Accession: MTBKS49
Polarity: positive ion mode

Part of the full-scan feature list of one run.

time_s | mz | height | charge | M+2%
921 | 746.492 | 1.7e2 | - | -
922 | 893.577 | 3.3e2 | 1 | 26
922 | 794.510 | 2.5e2 | 1 | -
922 | 806.467 | 1.6e2 | 1 | -
922 | 815.494 | 7.0e3 | 1 | 16
922 | 810.537 | 4.4e3 | 1 | 17
922 | 831.470 | 1.3e3 | 1 | 23
922 | 838.570 | 7.2e2 | 1 | -
922 | 613.447 | 6.2e2 | 1 | -
922 | 738.435 | 1.9e2 | 1 | -
923 | 789.447 | 5.9e2 | 1 | -
923 | 799.466 | 5.0e2 | - | -
923 | 749.413 | 3.1e2 | 1 | -
923 | 743.392 | 2.4e2 | - | -
923 | 709.381 | 2.4e2 | 1 | -
923 | 469.279 | 2.3e2 | 1 | -
923 | 822.513 | 2.3e2 | - | -
923 | 819.490 | 1.8e2 | - | -
923 | 631.453 | 1.6e2 | 1 | -
923 | 744.438 | 2.6e2 | - | -
924 | 823.462 | 2.7e2 | - | -
924 | 800.482 | 2.6e2 | - | -
926 | 761.477 | 2.8e2 | - | -
927 | 800.464 | 2.3e2 | - | -
927 | 752.473 | 1.6e2 | - | -
927 | 783.468 | 1.8e3 | - | -
927 | 271.273 | 2.8e2 | 1 | -
927 | 757.422 | 2.3e2 | - | -
927 | 806.537 | 1.6e2 | - | -
932 | 589.479 | 1.8e2 | - | -
933 | 773.516 | 3.1e2 | 1 | -
933 | 616.411 | 1.6e2 | - | -
933 | 633.417 | 2.3e2 | - | -
934 | 617.421 | 5.6e2 | 1 | 14
934 | 317.209 | 2.0e2 | 1 | -
934 | 600.421 | 4.7e2 | - | -
934 | 383.257 | 2.0e2 | 1 | -
934 | 768.558 | 2.0e2 | - | -
935 | 601.431 | 3.1e2 | 1 | -
935 | 181.122 | 1.9e2 | 1 | -
935 | 649.412 | 1.6e2 | - | -
935 | 815.497 | 1.4e3 | 1 | -
935 | 810.540 | 7.5e2 | 1 | -
935 | 599.421 | 4.7e2 | - | -
935 | 789.465 | 2.0e2 | 1 | -
937 | 827.498 | 4.1e2 | 1 | -
937 | 615.496 | 5.4e2 | 1 | -
937 | 782.569 | 2.8e2 | - | -
938 | 794.576 | 4.5e2 | 1 | 32
938 | 796.544 | 1.6e2 | - | -
938 | 985.576 | 1.6e2 | 1 | 29
940 | 799.537 | 8.3e2 | 1 | -
940 | 798.538 | 4.9e2 | - | -
940 | 615.501 | 4.3e2 | 1 | 19
940 | 819.473 | 2.5e2 | 1 | -
940 | 803.494 | 7.5e2 | 1 | -
941 | 669.292 | 1.5e3 | 1 | 15
941 | 801.505 | 2.5e2 | 1 | -
941 | 668.286 | 3.8e2 | - | -
944 | 637.269 | 1.1e3 | 1 | 16
945 | 787.500 | 2.3e2 | - | -
945 | 293.247 | 2.1e2 | - | -
946 | 811.502 | 8.0e2 | 1 | -
946 | 585.454 | 1.9e2 | 1 | -
946 | 786.485 | 1.7e2 | - | -
946 | 780.513 | 1.6e2 | - | -
948 | 627.464 | 4.2e2 | 1 | 24
949 | 609.452 | 4.9e2 | 1 | -
949 | 803.463 | 4.3e2 | 1 | -
949 | 743.438 | 3.1e2 | 1 | 46
949 | 789.516 | 2.7e2 | 1 | 25
949 | 813.524 | 2.5e2 | - | -
949 | 759.447 | 2.1e2 | 1 | -
949 | 752.457 | 2.0e2 | - | -
949 | 753.476 | 1.8e2 | - | -
949 | 829.511 | 3.6e3 | 1 | 17
949 | 824.554 | 3.2e3 | 1 | 18
949 | 845.487 | 9.9e2 | 1 | 26
949 | 529.389 | 7.0e2 | 1 | 17
949 | 771.508 | 4.3e2 | 1 | -
949 | 798.501 | 3.8e2 | 1 | 26
949 | 852.585 | 3.4e2 | 1 | -
949 | 758.456 | 3.1e2 | - | -
949 | 763.434 | 2.3e2 | 1 | -
949 | 757.412 | 2.3e2 | - | -
949 | 838.563 | 2.2e2 | 1 | 38
949 | 691.441 | 1.8e2 | 1 | -
949 | 541.387 | 1.6e2 | 1 | -
949 | 797.441 | 1.6e2 | - | -
950 | 673.434 | 2.0e2 | - | -
950 | 819.448 | 1.8e2 | - | -
951 | 723.392 | 1.9e2 | - | -
952 | 827.502 | 5.3e2 | 1 | -
952 | 822.540 | 2.2e2 | 1 | -
952 | 786.498 | 1.8e2 | - | -
953 | 639.282 | 2.4e2 | 1 | -
953 | 757.557 | 2.2e2 | - | -
953 | 583.435 | 1.7e2 | 1 | -
953 | 716.563 | 1.6e2 | 1 | -
954 | 785.487 | 3.0e2 | - | -
